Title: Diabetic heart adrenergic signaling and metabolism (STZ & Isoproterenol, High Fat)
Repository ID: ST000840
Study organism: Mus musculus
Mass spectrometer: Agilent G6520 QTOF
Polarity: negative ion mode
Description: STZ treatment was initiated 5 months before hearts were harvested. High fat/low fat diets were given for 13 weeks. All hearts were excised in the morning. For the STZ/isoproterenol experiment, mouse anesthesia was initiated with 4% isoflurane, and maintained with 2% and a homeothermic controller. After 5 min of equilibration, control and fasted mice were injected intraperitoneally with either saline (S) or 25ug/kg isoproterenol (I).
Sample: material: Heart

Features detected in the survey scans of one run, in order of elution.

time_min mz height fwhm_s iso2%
2.29 547.251 6.3e2 10 -
2.29 713.190 6.1e2 9 -
2.29 1019.963 6.0e2 8 -
2.29 665.295 5.9e2 11 -
2.31 395.098 1.6e3 6 -
2.31 399.052 1.3e3 6 -
2.31 380.907 1.1e3 10 -
2.31 329.923 6.4e2 12 -
2.31 1113.989 6.0e2 18 -
2.31 379.913 6.0e2 6 -
2.33 327.033 9.6e2 9 -
2.33 281.248 8.2e2 13 -
2.33 701.584 6.5e2 7 -
2.34 359.122 1.2e3 16 -
2.34 357.124 1.0e3 15 -
2.36 146.027 1.3e3 12 -
2.36 286.100 9.0e2 9 -
2.36 256.236 8.9e2 54 -
2.39 727.993 1.5e3 17 -
2.41 723.497 1.3e3 157 -
2.43 359.115 7.1e2 10 -
2.46 581.960 9.6e2 21 -
2.46 160.843 8.1e2 9 -
2.49 311.297 1.5e3 14 -
2.51 445.354 1.4e3 10 -
2.51 844.948 1.3e3 14 -
2.51 230.987 6.8e2 17 -
2.52 794.951 1.4e3 10 -
2.52 828.991 7.4e2 30 -
2.52 580.963 7.0e2 16 -
2.52 630.960 6.3e2 10 -
2.54 158.058 1.5e3 22 -
2.54 894.947 7.3e2 20 -
2.54 744.956 6.9e2 9 -
2.54 694.960 6.5e2 16 -
2.56 111.001 7.6e2 34 -
2.57 430.973 1.2e3 20 -
2.57 530.969 7.7e2 14 -
2.57 480.972 6.9e2 18 -
2.59 699.497 9.6e2 72 -
2.59 380.976 8.6e2 16 -
2.59 126.031 6.8e2 20 -
2.62 241.074 1.2e3 23 -
2.62 130.993 9.5e2 25 -
2.62 199.806 8.6e2 78 -
2.64 389.305 6.9e2 12 -
2.64 180.991 6.8e2 27 -
2.66 195.811 1.3e3 90 -
2.66 208.072 1.2e3 36 -
2.66 938.006 8.9e2 41 -
2.67 248.974 1.4e3 33 -
2.67 287.056 1.1e3 23 -
2.67 233.003 8.0e2 23 -
2.67 280.985 7.9e2 22 -
2.67 256.239 6.9e2 9 -
2.71 673.481 1.5e3 157 -
2.71 380.979 1.0e3 10 -
2.71 330.981 8.0e2 31 -
2.71 1122.012 7.8e2 12 -
2.71 389.311 7.4e2 9 -
2.72 422.233 7.8e2 13 -
2.72 275.106 6.2e2 9 -
2.74 259.919 6.7e2 18 -
2.76 391.019 9.5e2 9 -
2.76 284.268 7.1e2 19 -
2.79 232.924 1.1e3 15 -
2.79 113.025 7.5e2 56 -
2.79 316.883 6.3e2 18 -
2.81 230.987 8.0e2 18 -
2.81 265.148 7.5e2 17 -
2.82 367.244 8.9e2 13 -
2.84 312.044 1.3e3 21 -
2.84 177.040 6.5e2 10 -
2.84 332.270 6.4e2 17 -
2.84 160.841 6.3e2 23 -
2.86 443.137 1.4e3 11 -
2.86 180.992 7.4e2 9 -
2.87 454.393 6.2e2 14 -
2.89 480.973 7.8e2 12 -
2.91 465.130 1.1e3 26 -
2.94 249.044 8.3e2 10 -
2.94 674.484 7.0e2 59 -
2.96 208.072 1.1e3 64 -
2.96 249.040 8.2e2 32 -
2.96 257.922 7.0e2 15 -
2.97 285.101 1.4e3 15 -
2.99 473.282 7.0e2 9 -
3.01 430.969 6.5e2 7 -
3.04 395.249 1.5e3 10 -
3.04 439.273 1.5e3 10 -
3.04 248.974 1.4e3 44 -
3.04 425.258 1.2e3 10 -
3.04 130.994 7.1e2 31 -
3.04 321.212 6.0e2 10 -
3.07 411.240 1.0e3 9 -
3.07 483.299 8.9e2 10 -
3.07 308.194 7.9e2 7 -
3.09 437.256 8.9e2 7 -
3.09 877.944 6.2e2 49 -
3.11 411.245 1.5e3 9 -
